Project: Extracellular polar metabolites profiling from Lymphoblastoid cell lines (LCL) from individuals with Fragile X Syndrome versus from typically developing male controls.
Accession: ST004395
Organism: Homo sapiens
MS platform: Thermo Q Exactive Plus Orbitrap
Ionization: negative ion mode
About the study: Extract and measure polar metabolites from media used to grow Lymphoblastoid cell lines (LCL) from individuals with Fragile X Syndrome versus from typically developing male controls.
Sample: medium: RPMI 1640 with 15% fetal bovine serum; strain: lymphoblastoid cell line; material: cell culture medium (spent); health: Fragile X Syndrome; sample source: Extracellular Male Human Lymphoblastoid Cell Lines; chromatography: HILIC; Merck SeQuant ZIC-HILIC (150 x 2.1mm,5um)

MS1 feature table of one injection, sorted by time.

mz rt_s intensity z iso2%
105.988 426 1.2e5 - -
132.029 426 9.7e4 - -
82.953 426 9.1e4 - -
242.960 426 9.1e4 - -
217.952 426 6.0e4 - -
112.050 426 5.1e4 - -
94.003 428 2.0e5 - -
315.094 428 1.5e5 1 -
91.930 428 7.7e4 - -
117.054 428 5.2e4 - -
72.008 428 5.0e4 - -
276.987 428 4.9e4 - -
261.978 428 4.6e4 - -
322.083 429 3.7e5 - -
153.016 429 9.5e4 - -
200.067 429 5.8e4 - -
300.009 429 4.7e4 - -
302.007 429 5.3e4 - -
135.044 430 2.1e5 - -
96.968 430 1.6e5 - -
304.978 430 1.1e5 1 -
256.059 430 8.7e4 - -
189.002 430 7.9e4 - -
219.175 430 4.6e4 - -
99.007 432 1.9e5 - -
142.916 432 1.5e5 - -
182.031 432 1.4e5 - -
185.111 432 9.6e4 - -
234.955 432 6.1e4 - -
257.819 432 5.0e4 - -
255.822 432 5.3e4 - -
121.051 433 3.2e5 - -
136.897 433 2.1e5 - -
266.946 433 2.1e5 - -
134.888 433 1.6e5 - -
179.843 433 1.4e5 - -
181.841 433 1.3e5 - -
97.057 433 5.7e4 - -
338.957 433 5.4e4 - -
222.764 433 5.4e4 - -
75.007 435 4.5e5 - -
140.918 435 1.3e5 - -
184.960 435 9.9e4 - -
205.052 435 6.8e4 - -
144.037 435 5.2e4 - -
98.965 436 3.0e5 - -
95.013 436 1.9e5 - -
97.028 436 1.7e5 - -
72.992 436 9.7e4 - -
193.035 436 8.0e4 - -
262.984 436 6.5e4 - -
146.024 436 5.6e4 - -
357.032 436 5.2e4 - -
159.029 438 2.3e5 - -
129.018 438 2.3e5 - -
111.007 438 1.8e5 - -
224.979 438 1.2e5 - -
229.084 438 1.1e5 - -
167.836 438 9.8e4 - -
232.084 438 9.5e4 - -
171.831 438 9.2e4 - -
297.687 438 8.5e4 - -
78.966 438 6.6e4 - -
268.929 438 6.3e4 - -
270.927 438 6.3e4 - -
299.883 438 5.8e4 - -
300.882 438 5.4e4 - -
124.039 438 5.3e4 - -
226.976 438 4.7e4 - -
294.894 438 4.3e4 - -
331.176 438 4.3e4 - -
238.084 438 4.3e4 - -
335.050 438 4.6e5 1 -
299.685 438 8.1e4 - -
138.889 439 4.5e5 - -
93.008 439 4.4e5 - -
162.066 439 4.2e5 - -
198.078 439 4.0e5 - -
202.073 439 3.5e5 - -
144.056 439 3.3e5 - -
187.062 439 3.3e5 - -
121.040 439 3.2e5 - -
146.035 439 3.0e5 - -
160.051 439 2.8e5 - -
190.073 439 2.6e5 - -
116.024 439 2.2e5 - -
133.040 439 2.2e5 - -
185.082 439 2.1e5 - -
119.024 439 2.1e5 - -
296.885 439 2.1e5 - -
295.887 439 2.0e5 - -
83.012 439 1.9e5 - -
141.018 439 1.8e5 - -
183.067 439 1.8e5 - -
164.046 439 1.7e5 - -
174.077 439 1.7e5 - -
203.093 439 1.6e5 - -
294.885 439 1.6e5 - -
114.027 439 1.3e5 - -
200.056 439 1.3e5 - -
191.057 439 1.2e5 - -
147.030 439 1.2e5 - -
138.030 439 1.2e5 - -
89.013 439 1.2e5 - -
297.887 439 1.2e5 - -
134.071 439 1.1e5 - -
300.889 439 8.6e4 - -
118.898 439 7.9e4 - -
213.078 439 6.4e4 - -
298.686 439 5.8e4 - -
302.885 439 5.8e4 - -
487.000 439 5.7e4 1 32
230.068 439 5.5e4 - -
447.032 439 4.7e4 1 96
291.092 439 4.3e4 - -
298.886 439 2.4e5 - -
255.735 439 2.1e5 - -
128.891 440 4.3e5 - -
108.019 440 3.5e5 - -
173.082 440 3.4e5 - -
210.078 440 3.3e5 - -
246.947 440 3.2e5 - -
184.062 440 3.2e5 - -
177.077 440 3.2e5 - -
158.046 440 3.1e5 - -
201.077 440 3.0e5 - -
149.045 440 3.0e5 - -
213.089 440 2.9e5 - -
248.945 440 2.9e5 - -
216.089 440 2.8e5 - -
225.089 440 2.8e5 - -
214.073 440 2.5e5 - -
228.089 440 2.4e5 - -
152.046 440 2.3e5 - -
160.062 440 2.3e5 - -
123.019 440 2.2e5 - -
161.082 440 2.2e5 - -
138.066 440 2.1e5 - -
119.060 440 2.0e5 - -
237.089 440 1.9e5 - -
155.035 440 1.8e5 - -
133.059 440 1.8e5 - -
178.061 440 1.7e5 - -
292.888 440 1.6e5 - -
169.051 440 1.5e5 - -
251.739 440 1.5e5 - -
239.105 440 1.5e5 - -
165.077 440 1.5e5 - -
211.073 440 1.4e5 - -
164.038 440 1.3e5 - -
256.733 440 1.2e5 - -
243.100 440 1.2e5 - -
255.100 440 1.1e5 - -
227.069 440 1.1e5 - -
252.100 440 9.9e4 - -
183.015 440 9.6e4 - -
176.046 440 9.4e4 - -
223.073 440 9.3e4 - -
240.089 440 9.2e4 - -
278.116 440 8.9e4 - -
257.116 440 8.7e4 - -
140.045 440 8.3e4 - -
244.084 440 7.5e4 - -
126.029 440 7.4e4 - -
269.116 440 7.4e4 - -
251.105 440 7.4e4 - -
234.100 440 6.8e4 - -
226.109 440 6.5e4 - -
268.095 440 6.4e4 - -
246.100 440 6.2e4 - -
226.084 440 5.9e4 - -
294.111 440 5.4e4 - -
231.088 440 5.3e4 - -
240.100 440 5.3e4 - -
254.105 440 5.2e4 - -
253.121 440 5.2e4 - -
123.008 440 4.9e4 - -
285.110 440 4.7e4 - -
221.068 440 4.7e4 - -
258.099 440 4.6e4 - -
270.111 440 4.3e4 - -
241.120 440 4.3e4 - -
344.914 441 1.8e5 1 59
340.911 442 4.1e5 - -
336.914 442 3.6e5 1 90
168.017 442 3.2e5 - -
253.737 442 3.0e5 - -
341.912 442 2.6e5 - -
230.801 442 2.0e5 - -
178.814 442 1.8e5 - -
176.816 442 1.3e5 - -
138.895 442 1.1e5 - -
152.871 442 1.1e5 - -
236.804 442 1.0e5 - -
134.944 442 9.5e4 - -
199.019 442 8.4e4 - -
156.865 442 7.1e4 - -
343.910 442 6.5e4 - -
300.937 442 6.5e4 - -
205.052 442 5.9e4 - -
361.960 442 4.8e4 - -
302.935 442 4.7e4 - -
276.077 442 2.6e5 - -
238.801 442 9.4e4 - -
303.936 442 5.3e4 - -
252.881 442 4.6e4 - -
207.789 443 4.5e5 - -
211.784 443 3.4e5 - -
212.782 443 2.8e5 - -
252.739 443 2.4e5 - -
254.736 443 1.8e5 - -
234.803 443 1.8e5 - -
231.802 443 1.7e5 - -
228.803 443 1.6e5 - -
306.936 443 7.9e4 - -
144.029 443 7.5e4 - -
232.798 443 7.3e4 - -
296.689 443 7.0e4 - -
105.018 443 6.8e4 - -
134.883 443 6.8e4 - -
293.010 443 6.5e4 - -
304.935 443 6.3e4 - -
326.896 443 6.0e4 - -
325.897 443 5.7e4 - -
257.732 443 5.6e4 - -
322.898 443 4.5e4 - -
327.897 443 4.4e4 - -
339.913 444 3.7e5 - -
353.090 444 6.3e4 1 -
470.083 444 5.4e4 - -
102.055 445 2.2e5 - -
197.022 445 1.7e5 - -
245.114 445 1.6e5 - -
250.741 445 1.4e5 - -
318.010 445 1.4e5 - -
362.956 445 1.3e5 1 107
471.079 445 1.0e5 1 -
134.902 445 1.0e5 - -
236.963 445 9.6e4 - -
254.883 445 4.7e4 - -
324.896 445 4.5e4 - -
305.937 445 4.4e4 - -
282.034 445 3.1e5 - -
118.040 446 4.1e5 - -
93.008 446 4.1e5 - -
182.824 446 3.2e5 - -
174.838 446 2.6e5 - -
162.066 446 2.4e5 - -
172.841 446 2.1e5 - -
361.007 446 2.0e5 1 5
236.799 446 2.0e5 - -
177.077 446 1.9e5 - -
184.822 446 1.8e5 - -
176.836 446 1.6e5 - -
89.014 446 9.3e4 - -
166.061 446 9.0e4 - -
154.061 446 7.6e4 - -
127.075 446 6.9e4 - -
328.897 446 6.5e4 - -
135.970 446 6.2e4 - -
230.068 446 5.6e4 - -
230.061 446 5.1e4 - -
240.100 446 5.0e4 - -
252.089 446 4.9e4 - -
473.095 446 4.9e4 - -
438.985 446 4.8e4 - -
110.999 446 4.7e4 - -
360.011 446 6.6e4 - -
202.073 448 1.7e5 - -
89.020 448 1.4e5 - -
325.095 448 8.8e4 - -
94.028 448 7.1e4 - -
256.836 448 4.5e4 1 -
124.039 448 4.5e4 - -
260.998 448 1.8e5 - -
369.121 449 4.3e5 1 3
160.841 449 2.0e5 - -
210.931 449 1.9e5 - -
180.826 449 1.8e5 - -
179.856 449 1.5e5 - -
181.856 449 1.4e5 - -
150.888 449 6.1e4 - -
288.993 449 5.5e4 - -
348.888 449 5.0e4 - -
247.047 449 4.7e4 - -
330.862 449 4.7e4 - -
134.864 450 4.2e5 - -
193.013 450 3.8e5 - -
288.909 450 2.5e5 - -
262.996 450 2.5e5 - -
233.924 450 1.0e5 1 -
287.912 450 9.2e4 - -
287.050 450 8.7e4 - -
312.908 450 7.0e4 - -
346.891 450 6.2e4 - -
240.871 450 5.7e4 - -
293.055 450 5.6e4 - -
255.837 450 5.5e4 - -
312.751 450 5.2e4 - -
311.902 450 4.3e4 - -
208.934 452 4.2e5 - -
138.874 452 4.1e5 - -
219.052 452 2.6e5 - -
170.828 452 2.2e5 - -
121.039 452 2.0e5 - -
140.871 452 1.7e5 - -
100.925 452 1.2e5 - -
198.954 452 1.2e5 - -
238.870 452 7.8e4 - -
268.902 452 7.2e4 - -
258.837 452 7.0e4 - -
248.044 452 6.7e4 - -
370.869 452 6.3e4 1 -
177.040 452 6.2e4 - -
377.086 452 5.6e4 - -
363.023 453 2.6e5 - -
184.858 453 1.3e5 - -
172.957 453 1.2e5 - -
195.010 453 1.2e5 - -
364.889 453 1.1e5 - -
150.886 453 1.1e5 - -
238.960 453 1.0e5 - -
140.009 453 7.9e4 - -
248.054 453 7.6e4 - -
258.921 453 7.2e4 - -
148.859 453 6.5e4 - -
249.024 453 5.2e4 - -
288.877 453 4.9e4 - -
441.001 453 4.5e4 1 -
117.018 455 4.3e5 - -
182.861 455 3.2e5 - -
179.859 455 3.1e5 - -
182.856 455 2.6e5 - -
246.057 455 2.4e5 - -
169.830 455 2.3e5 - -
96.921 455 2.1e5 - -
145.061 455 1.9e5 - -
78.958 455 1.4e5 - -
206.071 455 1.4e5 - -
280.997 455 1.3e5 - -
110.925 455 1.1e5 - -
348.927 455 9.9e4 - -
154.874 455 8.9e4 - -
112.922 455 8.3e4 - -
105.018 455 7.7e4 - -
362.027 455 7.5e4 - -
286.880 455 7.3e4 - -
475.111 455 7.1e4 1 -
97.057 455 6.6e4 - -
330.919 455 6.5e4 - -
346.879 455 5.9e4 1 52
474.114 455 5.5e4 - -
150.888 455 5.3e4 - -
196.064 455 4.7e4 - -
272.795 455 4.6e4 - -
366.886 455 4.6e4 1 -
370.140 455 1.6e5 - -
134.883 456 3.6e5 - -
146.862 456 3.6e5 - -
176.858 456 3.3e5 - -
228.064 456 2.1e5 - -
136.862 456 2.0e5 - -
180.855 456 1.7e5 - -
267.035 456 1.6e5 1 -
159.904 456 1.3e5 - -
112.014 456 1.3e5 - -
268.801 456 1.1e5 - -
292.892 456 8.3e4 - -
230.061 456 7.2e4 - -
118.000 456 6.8e4 - -
169.097 456 6.8e4 - -
234.921 456 6.6e4 - -
289.909 456 5.1e4 - -
399.131 456 4.8e4 - -
230.986 456 4.6e4 - -
270.798 456 8.2e4 - -
306.951 456 4.5e4 - -
209.066 458 3.4e5 - -
338.929 458 2.7e5 1 89
310.902 458 1.2e5 - -
152.883 458 1.1e5 - -
287.042 458 1.0e5 - -
280.104 458 1.0e5 - -
272.883 458 1.0e5 - -
266.804 458 9.0e4 - -
300.040 458 8.8e4 - -
116.003 458 8.0e4 - -
250.093 458 7.5e4 - -
279.090 458 5.2e4 - -
261.134 458 5.0e4 - -
126.899 458 4.8e4 - -
239.115 458 5.2e4 - -
344.928 459 4.4e5 - -
342.927 459 3.6e5 - -
326.065 459 3.4e5 1 22
341.929 459 3.0e5 - -
343.928 459 2.2e5 - -
170.832 459 1.8e5 - -
88.003 459 1.8e5 - -
116.034 459 1.4e5 - -
